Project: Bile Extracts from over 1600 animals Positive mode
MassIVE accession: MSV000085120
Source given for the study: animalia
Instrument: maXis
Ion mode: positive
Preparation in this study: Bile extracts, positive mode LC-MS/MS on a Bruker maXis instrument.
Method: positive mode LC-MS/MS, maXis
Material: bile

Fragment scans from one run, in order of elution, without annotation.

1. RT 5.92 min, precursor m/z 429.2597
strong (>30%): 429.260
medium (5-30%): 426.374 334.335 394.348 133.103 427.350 109.099 173.131 355.267 411.327 376.339 195.119 159.117 187.148 145.075 287.197 427.318 320.315

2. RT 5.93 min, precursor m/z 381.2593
strong (>30%): 381.258
medium (5-30%): 363.327 255.204 114.062 145.096 185.124 305.294 379.272 361.360 105.065 379.300 361.322 306.298 379.342 365.326 147.101 267.206 119.082

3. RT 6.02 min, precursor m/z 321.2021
strong (>30%): 319.309
medium (5-30%): 321.200 135.115 109.072 319.230 262.260 119.083 301.218 109.058 123.075
weak (<5%): 123.037 107.083 121.099 95.079 148.115 149.094 171.075 137.097

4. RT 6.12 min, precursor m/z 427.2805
strong (>30%): 427.282
medium (5-30%): 425.366 121.056 169.094 109.090 161.126 131.078
weak (<5%): 173.134 425.280 305.263 147.116 225.162 159.121 175.140 119.080 355.262 306.293 209.125

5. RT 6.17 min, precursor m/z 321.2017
strong (>30%): 321.199
medium (5-30%): 209.076 319.304 291.192
weak (<5%): 105.063 151.108 177.140 207.186 193.114 157.101 97.063 132.081 148.116 107.085 319.212 109.072 121.063 109.100

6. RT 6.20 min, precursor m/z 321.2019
strong (>30%): 321.200 319.309
medium (5-30%): 201.164 319.209 121.063 264.256 209.081 143.078 105.062 114.989 149.133 125.108 151.091 104.045 279.184 227.181 109.092 147.115

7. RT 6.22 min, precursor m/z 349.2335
strong (>30%): 349.234 347.341
medium (5-30%): 347.297 112.081 209.116 347.237 131.080 151.124
weak (<5%): 151.084 196.112 137.100 152.118 147.111 111.045 293.292 126.115 150.096 135.053

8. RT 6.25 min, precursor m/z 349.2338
strong (>30%): 347.340 349.233
medium (5-30%): 135.114 133.101 157.108 193.183 251.176 151.114 138.118 121.098 109.098 265.186 95.081 101.059 195.180 173.120 289.216 124.095

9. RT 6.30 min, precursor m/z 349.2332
strong (>30%): 349.230
medium (5-30%): 347.336 209.111 347.205 105.066 121.103 119.082 235.124 175.145
weak (<5%): 95.079 159.094 217.152 319.320 161.097 121.059 133.097 107.073 193.109

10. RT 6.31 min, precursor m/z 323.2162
strong (>30%): 323.214 321.326
medium (5-30%): 295.158 186.219 321.232
weak (<5%): 96.063 296.158 278.144 281.141 202.052 264.267 149.073 153.068 318.187 313.159 252.126 234.037 202.107

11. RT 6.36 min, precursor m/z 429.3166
strong (>30%): 429.316
medium (5-30%): 115.033 311.293
weak (<5%): 147.113 135.114 145.098 312.285 412.327 427.345 157.095 213.161 121.061 337.259 410.307 427.293 116.035 185.116 411.301

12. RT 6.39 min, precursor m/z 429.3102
strong (>30%): 429.315
medium (5-30%): 115.032 311.291
weak (<5%): 427.287 201.156 427.365 215.176 337.267 324.330 133.098 187.136 371.293 307.306 231.183 145.100 412.313 209.146 312.291

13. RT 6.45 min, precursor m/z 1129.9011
strong (>30%): 359.292
medium (5-30%): 360.295 341.281
weak (<5%): 323.271 195.136 342.285 361.299 209.151 223.167 249.183 263.199 177.161 169.119 149.129 245.224 163.145 191.176

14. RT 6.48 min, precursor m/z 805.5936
strong (>30%): 429.295
medium (5-30%): 430.297 385.291 447.305 397.229 398.230 441.330 386.297 399.247 431.283 448.309
weak (<5%): 437.298 373.233 184.071 442.341 455.333 371.286 457.326

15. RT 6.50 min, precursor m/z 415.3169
strong (>30%): 399.326 415.316 215.180 201.126 285.219 147.113 397.309 161.129 173.093 189.159 145.102 257.229 285.188 149.130 173.130 175.146 187.147 243.209

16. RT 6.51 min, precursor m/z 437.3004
strong (>30%): 437.301
medium (5-30%): 435.380 418.365
weak (<5%): 417.388 159.106 119.075 417.349 133.094 135.113 318.311 434.278 417.423 121.094 151.106 403.374 399.336 368.289 189.154

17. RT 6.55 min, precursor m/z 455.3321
strong (>30%): 455.332
medium (5-30%): 115.031 363.285
weak (<5%): 453.316 399.329 453.282 449.268 133.094 289.218 147.115 150.099 400.322 121.097 173.132 201.159 453.370 161.127 203.181

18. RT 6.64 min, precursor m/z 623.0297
strong (>30%): 540.004 623.032 477.988 558.015
medium (5-30%): 475.997 393.968 415.971 455.988 413.974 541.007 331.950 539.912 351.954 353.956 457.981 125.989 373.966 287.946

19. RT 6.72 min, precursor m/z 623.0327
strong (>30%): 322.269 623.033 540.008
medium (5-30%): 477.988 323.272 558.021 413.977 455.986 475.992 393.972 331.957 415.969 541.009 351.960
weak (<5%): 353.956 457.980 321.245 287.949

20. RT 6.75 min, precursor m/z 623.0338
strong (>30%): 540.008 623.034 477.991 558.011
medium (5-30%): 393.971 455.987 475.990 415.969 413.974 331.951 351.962 322.266 541.003 289.943 457.983 559.026 353.952 292.924

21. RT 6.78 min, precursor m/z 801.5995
strong (>30%): 437.301 387.283
medium (5-30%): 438.303 388.287 184.070 369.275
weak (<5%): 438.245 439.306 389.290 478.332 455.309

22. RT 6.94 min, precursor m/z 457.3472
strong (>30%): 457.345
medium (5-30%): 455.324 115.034 455.281 189.163 415.278 267.163 149.125 159.119
weak (<5%): 175.145 213.162 187.136 268.171 165.088 191.109 194.112 303.183 424.318

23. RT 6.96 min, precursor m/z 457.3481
strong (>30%): 457.347
medium (5-30%): 115.032 455.316
weak (<5%): 235.151 115.000 365.307 387.285 145.096 439.304 149.131 319.302 298.239 159.094 116.039 300.168 124.002 181.025 294.967

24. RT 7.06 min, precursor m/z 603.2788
strong (>30%): 603.279
medium (5-30%): 142.935 523.318 483.323 524.327 361.269
weak (<5%): 286.981 484.332 165.010 184.069 207.023 134.996 339.281 331.232 601.417 257.260 431.284 524.277

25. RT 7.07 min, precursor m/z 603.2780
strong (>30%): 603.276
medium (5-30%): 142.935 523.315 483.321 286.979
weak (<5%): 361.266 484.323 524.324 160.947 339.287 135.000 361.231 147.000 601.424 393.286 373.260 525.313 157.040

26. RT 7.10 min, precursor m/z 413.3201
strong (>30%): 413.322
medium (5-30%): 331.211 133.096 285.184 171.113 155.114 411.284 155.090 397.286 161.126 227.148 215.179 173.095 119.081 267.175 175.116 411.326 369.319

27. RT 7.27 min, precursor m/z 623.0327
strong (>30%): 623.031 540.005 477.987
medium (5-30%): 558.020 393.970 475.987 455.987 415.974 413.977 351.959 331.955 540.995 289.943 457.985 478.984 329.947 291.940 290.932

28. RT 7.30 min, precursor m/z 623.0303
strong (>30%): 623.032 540.003 477.988 558.014
medium (5-30%): 455.981 475.991 393.971 413.970 415.969 541.009 331.952 337.270 351.962 289.942 269.934 329.955 353.955 184.072

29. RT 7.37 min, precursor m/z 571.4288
strong (>30%): 571.431
medium (5-30%): 553.418 554.426 569.389 184.067
weak (<5%): 371.286 163.094 115.068 245.088 324.143 339.212 205.127 555.444 320.958 124.993 127.076 213.161

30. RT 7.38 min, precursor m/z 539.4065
strong (>30%): 539.403
medium (5-30%): 521.397 522.398 471.342 537.382 200.949 184.068 521.331
weak (<5%): 367.323 536.521 265.270 308.094 147.998 144.103 536.332 537.322 111.014 537.281
